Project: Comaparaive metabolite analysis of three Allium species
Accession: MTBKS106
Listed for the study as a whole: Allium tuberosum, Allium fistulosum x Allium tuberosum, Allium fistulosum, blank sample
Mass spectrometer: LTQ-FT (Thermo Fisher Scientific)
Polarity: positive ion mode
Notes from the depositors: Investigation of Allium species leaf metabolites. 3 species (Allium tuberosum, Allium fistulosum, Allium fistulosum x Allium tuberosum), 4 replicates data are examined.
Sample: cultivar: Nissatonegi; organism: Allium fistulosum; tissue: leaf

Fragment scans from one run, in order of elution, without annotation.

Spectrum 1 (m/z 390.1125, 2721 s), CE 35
308.0608 100
372.2809 68
371.2962 40
137.0156 36
164.1085 36
372.8916 24
250.2718 24
366.3478 23
374.8733 22
322.1092 20
376.0606 17
370.1785 16
165.0729 16
359.1958 13
344.3559 12
331.2178 12
281.1151 10
272.8649 8
302.2274 8
382.1497 7
335.0326 7
304.2740 6
262.2820 6
320.3425 6
354.1552 6
313.1957 6
312.2233 6
259.8808 5
275.2881 5
284.0179 5
362.2317 5
163.0471 5
362.9961 5
192.9781 5
257.0848 4
280.1586 4

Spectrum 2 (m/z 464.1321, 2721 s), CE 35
195.0477 100
209.1285 69
445.4395 35
194.1410 32
208.0870 24
192.9187 20
210.0419 20
211.2609 19
421.3884 16
226.8174 14
179.0389 8
322.0161 8
196.1492 8
250.1878 7
335.2316 7
428.3141 7
372.0438 6
449.1556 5
455.0796 5
418.5005 5
434.3593 4
420.3806 4
443.8777 4
404.4376 4
375.3460 4
305.0724 4
348.6850 4
308.7874 3
309.7296 3
183.1674 3
417.2629 3
426.0891 3
413.4669 3
403.4754 3
316.8286 3
415.3083 3

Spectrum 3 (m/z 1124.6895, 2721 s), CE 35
1066.6252 100
1065.6650 35
1106.6721 24
1105.7449 10
1067.6992 7
995.6948 7
1038.6957 4
1096.6534 4
994.5662 3
864.6433 2

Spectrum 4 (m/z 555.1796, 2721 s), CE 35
538.2535 100
548.6203 58
537.1873 41
542.7701 41
534.4546 35
540.0651 24
474.3931 20
549.2940 19
457.9885 17
536.2292 17
530.8142 17
505.5739 17
467.6610 17
462.2858 14
468.9694 14
528.7583 14
510.7341 14
499.9028 14
491.1541 13
412.4613 12
539.2271 12
334.0687 12
524.1626 11
533.2404 11
523.2769 11
454.9366 10
509.0109 10
475.4149 10
532.1227 10
394.3069 9
497.4417 9
543.3966 9
446.6710 9
529.8772 9
470.4924 9
364.1822 8

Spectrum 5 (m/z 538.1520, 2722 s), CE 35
521.2806 100
520.3237 65
519.4450 59
283.0172 29
502.0982 26
511.2177 21
515.2893 17
492.2119 15
432.9785 15
509.6025 15
529.0855 15
507.2722 14
469.9008 14
506.3287 13
308.1982 12
504.8338 12
475.2849 11
449.2734 10
472.0210 10
194.8982 9
324.3705 8
271.1804 8
406.6998 8
261.2332 7
396.2148 7
462.4196 7
522.3029 7
376.9668 7
326.1660 6
529.8342 6
269.8658 6
293.9597 6
365.9038 6
208.2441 6
415.2850 6
465.3138 6

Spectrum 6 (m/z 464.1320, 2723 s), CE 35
195.1342 100
209.0997 69
445.3191 36
193.0307 35
194.0813 28
211.0456 21
446.3006 20
208.0620 16
207.0920 15
210.1261 12
196.1389 9
227.0182 9
226.2198 9
212.9961 8
415.1722 6
449.0182 6
405.3748 5
178.8607 5
427.8613 5
406.4478 4
314.1335 4
345.3121 4
250.1468 4
437.4278 3
395.3762 3
411.3549 3
320.2724 3
328.6617 3
434.2677 3
450.1880 3
380.0885 3
435.4530 3
420.7809 2
297.8377 2
350.4028 2
349.2103 2

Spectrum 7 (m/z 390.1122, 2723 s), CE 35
307.7917 100
372.4018 59
137.0928 59
164.0774 44
360.4393 39
371.3280 38
165.0251 32
348.2405 23
343.9483 20
343.3088 18
381.9382 17
315.7063 17
177.9422 15
292.1025 14
353.1822 12
374.7839 12
332.3622 12
373.0667 11
324.2086 9
330.3998 9
247.1667 9
262.1648 9
322.0161 8
225.1628 8
346.1604 8
363.3579 8
376.0112 8
357.2834 7
207.1174 7
368.1498 7
193.1685 7
267.3300 7
289.2596 6
333.1407 6
173.1928 6
231.0521 5

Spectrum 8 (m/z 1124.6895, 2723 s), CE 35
1066.6285 100
1065.6489 39
1106.6442 24
1105.7687 12
995.6125 6
1067.6205 6
1096.6799 4
1038.6395 4
994.5712 3

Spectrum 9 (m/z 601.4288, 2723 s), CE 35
583.4539 100
582.5890 36
565.2662 31
233.1605 21
225.1576 13
508.5370 12
221.0488 12
491.3558 10
209.1619 9
509.4344 9
415.3470 9
379.1468 8
361.2638 7
283.1258 7
375.1521 7
343.2485 7
197.1884 7
263.1662 6
239.2687 6
223.2100 6
377.4374 6
257.1549 5
349.3909 5
521.4296 5
473.2830 5
425.2764 5
211.0349 5
299.1988 5
289.3345 5
321.3739 5
584.9913 4
507.4344 4
353.2239 4
245.2503 4
334.8353 4
273.1893 4

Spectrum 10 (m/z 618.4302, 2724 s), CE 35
582.4422 100
600.4119 95
599.4763 59
383.2919 47
414.2034 44
255.1358 41
221.1592 41
233.2535 37
360.2407 26
477.3947 23
247.1711 23
490.4107 23
564.3176 20
237.2425 20
567.3171 19
365.3901 19
225.2574 19
270.1954 18
261.2182 17
299.2893 17
347.2653 17
475.3438 16
285.2245 16
322.3389 16
525.5533 16
209.1768 15
271.2574 15
235.2972 15
345.3855 15
337.3192 15
399.2190 15
401.2675 15
197.1450 14
409.2498 14
253.2697 14
361.2661 13

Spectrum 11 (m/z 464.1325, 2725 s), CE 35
209.0560 100
195.0755 94
445.3391 33
208.1404 31
211.1663 27
210.2032 22
192.9115 20
446.3101 18
432.8965 11
422.9683 9
226.9683 9
227.8338 8
448.5294 7
196.0296 7
206.9725 7
447.1512 7
388.6551 6
449.1782 6
396.7240 6
417.7290 5
211.9745 5
381.1971 5
405.0528 5
315.1797 5
192.0318 4
308.0739 4
250.1606 4
368.1744 4
357.3999 4
434.6892 4
428.1874 4
176.9612 4
435.7668 4
213.2060 3
296.1436 3
406.2260 3

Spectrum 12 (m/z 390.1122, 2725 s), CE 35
308.0456 100
372.4112 37
371.7907 23
165.1548 23
321.8307 14
375.0990 13
164.1464 11
370.9735 10
138.0710 10
375.9607 8
290.2420 7
252.1733 6
345.3545 6
153.1225 6
221.2608 5
232.0820 4
341.1751 4
207.1321 4
227.2200 4
303.3463 4
347.4295 4
248.0318 4
358.3019 4
143.1615 4
278.0409 3
255.2078 3
179.1263 3
331.3060 3
194.2463 3
287.2903 3
328.6870 3
281.2845 2
238.1013 2
383.0341 2
356.8121 2
324.1213 2

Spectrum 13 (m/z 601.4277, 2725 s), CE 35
583.4250 100
582.6628 37
565.2314 37
509.4243 20
221.2107 16
225.2591 14
361.2297 13
491.1558 11
415.4507 10
283.2078 10
584.1088 10
209.2194 9
233.1937 9
207.1869 8
508.3664 7
478.9008 7
521.4282 7
211.2562 7
273.2778 6
431.4263 6
360.0390 6
375.3439 6
299.2398 6
343.2767 6
261.0990 6
547.4077 5
249.2421 5
305.1388 5
287.1927 5
289.1951 5
365.3904 5
349.2849 4
193.1404 4
353.3318 4
397.4123 4
205.1695 4

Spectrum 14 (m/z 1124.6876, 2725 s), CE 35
1066.7025 100
1065.8142 59
1106.6589 29
1105.6477 11
995.6135 8
1067.7500 7
1096.6450 5
1038.7214 4
994.5417 3
864.3909 2
1037.7778 2
1062.7300 2

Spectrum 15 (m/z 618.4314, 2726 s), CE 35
600.3771 100
582.4746 83
255.2145 45
414.2807 42
221.1590 36
599.5054 34
490.4118 33
237.2343 29
233.1936 26
383.0862 22
225.1744 21
457.4204 20
477.4236 19
289.2200 19
287.2463 18
299.2903 18
581.7205 17
235.2445 16
209.2245 16
567.3873 16
270.1682 16
203.0861 15
399.3298 15
271.1939 14
525.2761 14
381.2822 13
401.3403 13
429.4878 13
273.2681 13
347.2501 12
261.2667 12
360.2492 12
263.1216 12
251.2621 12
349.4067 11
313.2354 11

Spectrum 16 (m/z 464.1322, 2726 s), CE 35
195.0033 100
209.0486 60
445.3121 59
193.9816 23
193.0816 22
208.1945 17
446.4631 17
227.0636 13
211.0328 8
428.1096 8
432.4217 6
206.9326 6
249.8368 5
251.2400 4
415.2581 4
281.2618 4
223.2170 4
197.2156 4
196.2038 4
236.1982 3
417.1516 3
382.2875 3
178.9904 3
448.9684 3
422.4716 3
455.1077 3
373.3139 3
426.9983 3
213.0092 3
238.2479 3
372.3597 2
177.9717 2
191.0445 2
356.2098 2
248.3127 2
150.9246 2

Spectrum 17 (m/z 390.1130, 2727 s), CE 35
298.0006 100
308.0132 68
296.9845 61
371.8709 46
322.0110 18
381.2328 18
282.0662 18
149.0574 16
136.9908 11
299.6982 9
251.0843 8
260.1463 8
150.1643 7
372.6707 7
277.0920 7
251.8570 6
374.2355 6
368.3441 6
362.4156 6
329.6600 6
349.9581 5
346.1630 5
166.8829 4
208.1027 4
281.2149 4
223.0114 4
165.9865 4
178.9989 3
331.7969 3
375.8385 3
221.1595 3
370.4289 3
383.0229 3
164.9436 3
345.2665 3
358.2933 2

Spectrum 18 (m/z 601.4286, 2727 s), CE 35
583.3115 100
565.3566 31
415.1318 17
509.3871 12
221.2734 11
582.3325 11
361.1459 9
375.3263 8
299.3156 7
233.1771 7
225.1451 7
508.3246 7
491.4301 7
287.3095 6
359.4261 6
301.2714 5
209.1685 5
261.2079 5
353.3401 5
283.2525 5
556.7307 4
445.0668 4
479.4948 4
416.1613 4
507.5340 4
584.2231 4
547.3532 4
222.2557 4
251.1089 4
207.2635 4
521.4281 4
543.5785 3
420.4027 3
385.2855 3
488.3351 3
223.2492 3

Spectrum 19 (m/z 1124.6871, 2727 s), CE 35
1066.6646 100
1065.6722 80
1106.6477 27
1105.6304 17
995.6541 7
994.6511 7
1067.5601 7
1096.6404 4
1038.6794 4
1037.6179 3
863.4646 2
1095.6785 2

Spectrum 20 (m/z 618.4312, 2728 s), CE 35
600.3793 100
582.3036 72
599.5108 57
255.2784 38
233.2354 38
221.2435 31
414.2160 30
225.2024 26
383.2122 24
273.2189 22
299.3111 22
490.3727 21
567.5125 21
337.3962 20
209.2382 19
399.3145 18
525.4457 17
457.3832 17
401.3874 17
549.4324 17
261.2913 16
271.2152 16
360.2703 15
477.4474 15
365.3720 15
275.1920 15
223.1528 14
287.3293 14
247.2817 14
313.2159 14
270.2477 14
564.3847 13
439.2085 13
347.2866 13
359.3760 13
211.1603 13

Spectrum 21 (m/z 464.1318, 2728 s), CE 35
209.0721 100
195.0594 82
192.9515 56
194.1147 54
210.0936 25
445.2417 25
211.0151 20
195.9505 19
449.0317 19
446.2869 17
208.1035 15
428.0379 14
436.3383 13
226.2732 10
387.2752 8
390.0782 7
447.2941 7
454.7327 7
323.1538 7
133.0660 6
289.2136 6
178.9088 6
393.2289 6
288.3472 6
420.2662 6
207.1046 5
448.3292 5
350.1511 5
213.0394 5
405.4174 4
227.0522 4
212.2056 4
176.8036 4
357.2711 4
359.1301 4
453.1702 4

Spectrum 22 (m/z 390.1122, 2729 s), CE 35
308.0703 100
372.4235 56
298.0242 47
321.9366 47
374.7574 31
381.4189 24
164.1890 23
299.2962 13
347.2529 13
348.3639 12
133.0524 11
355.0715 10
296.8942 10
234.1608 10
153.1912 10
362.2978 9
354.1522 9
281.2546 9
375.6949 8
384.9911 8
136.8624 8
167.0393 8
165.0065 7
363.1556 7
257.3228 7
367.7728 7
139.0950 7
158.9149 6
262.0696 6
264.1038 6
268.1907 6
279.3215 6
317.1175 6
253.1145 5
383.3840 5
369.4016 5

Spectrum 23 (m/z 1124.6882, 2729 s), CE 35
1066.6610 100
1065.6992 44
1106.6759 26
1067.7400 7
995.5928 7
1105.6619 7
1038.6714 5
994.5330 4
1096.5986 4
1107.7083 2
1062.6740 2
1037.7775 2

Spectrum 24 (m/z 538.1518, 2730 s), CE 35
520.3596 100
521.3386 90
519.4460 71
514.9164 53
502.1776 45
522.3845 39
469.9628 32
507.2902 31
283.1344 29
281.2274 28
510.2357 27
529.8448 27
494.7875 27
296.7954 25
385.2851 22
326.1213 21
492.2884 21
439.3864 20
501.3026 17
409.0206 17
195.0229 15
416.7825 14
407.3437 14
529.1660 13
382.3770 13
467.2985 13
471.9753 13
245.0896 12
464.1476 12
247.0962 11
343.2758 11
227.1626 11
490.4575 11
398.4279 10
489.4636 10
339.3635 9

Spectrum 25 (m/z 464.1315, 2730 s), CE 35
209.0183 100
195.0688 94
445.4384 60
193.1240 56
194.0344 41
226.9578 25
211.0818 24
446.4658 19
428.0051 18
196.0493 17
324.3717 13
421.3165 11
297.0566 10
432.0886 7
210.0458 7
417.3651 7
267.1499 6
281.1427 6
285.8231 6
307.9897 6
212.8628 6
353.1480 6
206.9648 6
365.1753 5
400.2109 5
248.0027 5
418.3019 5
226.0665 5
145.1645 5
384.9846 5
311.3803 4
345.7470 4
449.1587 4
191.0739 4
442.9435 4
177.1389 4

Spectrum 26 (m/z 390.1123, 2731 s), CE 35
307.9261 100
137.0431 36
165.1534 23
236.2932 16
260.0580 13
375.1109 13
366.8161 11
344.4035 10
353.2748 10
322.0338 10
306.0607 10
373.7889 9
195.7797 8
134.9425 8
357.1413 8
262.2569 8
231.1490 7
309.2449 7
153.1643 7
291.1772 7
138.1456 7
305.2318 7
245.2974 6
382.2227 6
304.1822 6
345.0097 6
354.2797 6
288.2487 5
278.8777 5
336.0905 4
222.2337 4
317.2780 4
210.1349 4
300.3667 4
343.2824 3
193.1329 3

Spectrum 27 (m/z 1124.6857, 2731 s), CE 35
1066.6106 100
1065.6500 53
1106.6582 26
1105.6609 12
1067.5901 7
995.6045 6
994.6133 4
1096.7444 4
1038.6567 4
1037.7830 3
1107.7102 2
864.4888 2
863.4569 2
1095.6510 2
1062.6641 2

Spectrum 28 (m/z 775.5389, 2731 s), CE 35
613.3732 100
701.8413 66
743.2916 28
753.4677 27
710.6489 24
739.5190 24
757.7215 19
544.3741 15
645.3629 15
757.0489 14
662.2119 13
358.4047 13
551.1559 13
593.5456 11
465.2136 11
589.3869 10
627.9444 9
632.4326 9
717.2324 9
419.2928 8
532.1538 7
697.7328 7
479.5710 7
614.0317 7
362.8860 7
405.2488 6
553.0892 6
559.5846 6
686.5852 6
683.5523 6
497.1263 6
717.9888 6
603.5784 5
729.1338 5
694.8426 5
317.3080 5

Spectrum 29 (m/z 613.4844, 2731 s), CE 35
595.4249 100
521.5417 40
503.4318 21
448.2303 21
539.4613 17
335.3541 10
489.3829 9
577.3748 8
543.4037 8
337.2978 8
557.5086 7
517.4097 7
475.4539 7
529.3885 6
341.2966 6
449.3337 5
315.2797 5
333.1962 5
447.4533 5
451.4386 5
501.4736 4
259.2518 4
241.2127 4
383.3504 4
401.3091 4
437.3047 4
317.3162 4
355.4246 4
309.3016 4
353.3186 4
323.3684 4
351.2759 4
559.5517 4
461.3912 4
327.3281 4
487.5346 3

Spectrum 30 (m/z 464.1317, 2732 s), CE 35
195.0510 100
209.1159 72
445.4833 48
194.1219 35
446.2762 26
193.1180 23
428.1008 19
208.0733 19
210.9965 19
210.0356 16
454.8750 11
416.8646 11
227.0009 10
207.2193 10
407.1715 8
253.8469 8
449.1003 7
196.0462 7
410.4141 6
315.9984 6
212.1268 6
461.9054 6
404.0557 5
383.0288 5
423.4808 4
385.9435 4
338.1807 4
281.1234 4
406.0577 4
307.0428 4
436.2174 4
238.0424 3
188.8576 3
296.3706 3
408.2683 3
394.4050 3

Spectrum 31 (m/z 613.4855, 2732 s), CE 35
595.4304 100
521.4160 42
539.4390 24
503.4299 18
448.3264 14
335.3734 13
529.4135 10
543.4102 9
489.3962 9
577.4694 8
557.5141 8
337.3729 7
447.6996 7
451.2404 6
517.5051 6
333.3303 6
555.5373 5
383.4507 5
387.3293 5
351.3325 4
475.4775 4
559.5410 4
515.4448 4
409.2643 4
355.3786 4
461.3419 4
531.4974 4
241.0877 4
279.2700 4
491.2875 4
449.2711 4
450.2142 3
317.2854 3
359.2762 3
339.3058 3
297.2225 3

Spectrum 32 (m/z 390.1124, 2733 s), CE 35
298.0121 100
308.0309 91
372.2385 24
296.9194 24
322.0179 23
281.9888 21
283.2091 15
137.1269 14
381.2530 14
371.2961 13
299.8877 11
345.0444 8
224.1584 8
165.0426 8
150.1677 8
361.2344 7
254.9909 7
375.0353 7
336.1418 6
343.7520 5
174.9555 5
167.9920 5
158.1033 5
229.2516 4
281.1537 4
149.0956 4
276.0890 4
316.3270 4
152.1133 4
202.9781 4
374.2674 3
115.0352 3
349.1101 3
373.1992 3
332.6544 3
277.0722 3

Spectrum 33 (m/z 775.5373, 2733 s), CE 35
757.3007 100
613.5102 97
741.1634 27
721.3565 23
739.1053 22
645.4086 22
701.6412 18
730.8623 16
697.4630 15
435.7217 14
743.2126 14
616.2819 12
679.4039 12
559.1870 10
583.2922 10
715.0968 10
770.2767 9
631.6266 9
523.1756 9
370.8620 9
554.8734 9
681.8639 9
620.9181 7
753.5552 7
494.0298 7
323.1706 7
643.5656 7
405.2227 7
509.3782 7
718.3797 7
704.4382 7
675.4871 7
563.4855 6
629.2023 6
497.3306 6
427.3979 5

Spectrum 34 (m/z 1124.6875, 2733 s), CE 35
1066.6460 100
1065.7000 50
1106.6658 28
1105.6523 10
995.5823 8
1067.6113 7
994.5635 5
1038.6014 4
1096.7227 4
864.4736 2
1095.6633 2

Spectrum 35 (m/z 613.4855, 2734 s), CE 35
595.5280 100
521.4426 33
539.4750 23
337.3182 14
503.4625 14
557.4387 13
448.2554 13
335.3340 12
489.4839 9
517.3864 8
529.3399 8
577.4725 8
475.3731 7
543.4087 7
471.3529 5
397.4308 5
313.2930 5
559.5175 5
515.4798 5
461.4037 5
341.2799 5
333.3874 5
501.4874 4
511.3179 4
259.1571 4
317.3300 4
315.3010 4
261.2348 4
241.1200 4
355.3845 4
367.4286 4
531.4460 4
411.2462 3
331.2532 3
433.3185 3
349.3936 3

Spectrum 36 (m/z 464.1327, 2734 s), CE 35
209.1006 100
195.0592 97
445.4046 36
193.1118 31
208.1151 26
446.4268 25
194.0768 22
211.1086 21
226.9261 19
428.2693 15
405.3044 13
454.9428 11
436.2876 11
385.3697 11
179.1025 11
196.0270 8
186.0682 8
211.8106 8
455.9038 8
212.9086 8
407.8655 8
443.4431 7
207.0527 7
240.2567 6
448.9822 6
307.7977 6
250.0725 5
254.1453 5
326.3091 4
223.9857 4
267.0529 4
382.9070 4
260.2612 4
437.4990 4
192.1254 3
147.0041 3

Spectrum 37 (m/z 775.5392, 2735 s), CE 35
613.4955 100
757.1266 56
701.8088 36
739.3463 31
758.1531 20
721.4306 15
631.4641 12
683.9461 12
655.3627 11
691.3887 10
461.3947 9
290.1705 9
730.6431 8
559.0116 8
766.8518 8
662.2000 7
575.4037 7
749.5909 7
335.3684 6
291.0563 6
667.3663 5
674.5086 5
366.0626 5
441.2919 4
323.3957 4
645.3688 4
729.7111 4
672.9014 4
502.9438 3
589.1096 3
405.1453 3
533.1102 3
702.5377 3
688.4291 3
536.9811 3
731.2569 3

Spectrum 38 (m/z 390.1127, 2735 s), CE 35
307.9991 100
372.2151 72
298.0107 70
297.1125 33
321.9227 31
251.1423 30
380.8880 27
137.1130 25
138.0716 23
334.9537 20
164.2019 17
371.2387 16
249.0090 15
234.8639 14
283.2628 14
245.1664 12
375.1330 12
192.1935 12
208.2283 12
362.7775 11
332.3218 11
165.0565 10
302.2194 10
166.1621 10
251.9890 9
277.2464 9
386.7701 9
184.9495 8
223.0802 8
152.8898 7
276.3293 6
347.6775 6
282.0785 6
250.2261 5
218.1496 5
291.2951 5

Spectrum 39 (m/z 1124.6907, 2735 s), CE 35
1066.6267 100
1065.6096 58
1106.6136 24
1105.6382 13
995.6179 7
1067.5991 7
1038.6079 5
994.5469 5
1096.6522 4
1095.5520 2
864.5116 2
1037.5220 2

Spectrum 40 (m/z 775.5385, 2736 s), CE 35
613.4565 100
757.1340 46
753.4225 33
701.9088 31
721.3812 24
739.5662 17
757.9172 15
479.3442 11
644.6328 11
335.3179 11
697.3477 10
631.4072 10
703.4349 10
498.5281 9
731.2641 9
602.8855 9
679.4487 8
327.0274 7
387.3856 6
454.4814 6
647.9749 6
405.3077 6
423.0809 5
399.4609 5
619.3364 4
443.2614 4
645.5667 4
706.8616 4
747.9796 4
691.6346 4
718.1498 4
577.6927 3
297.3705 3
535.2458 3
247.2208 3
729.2166 3
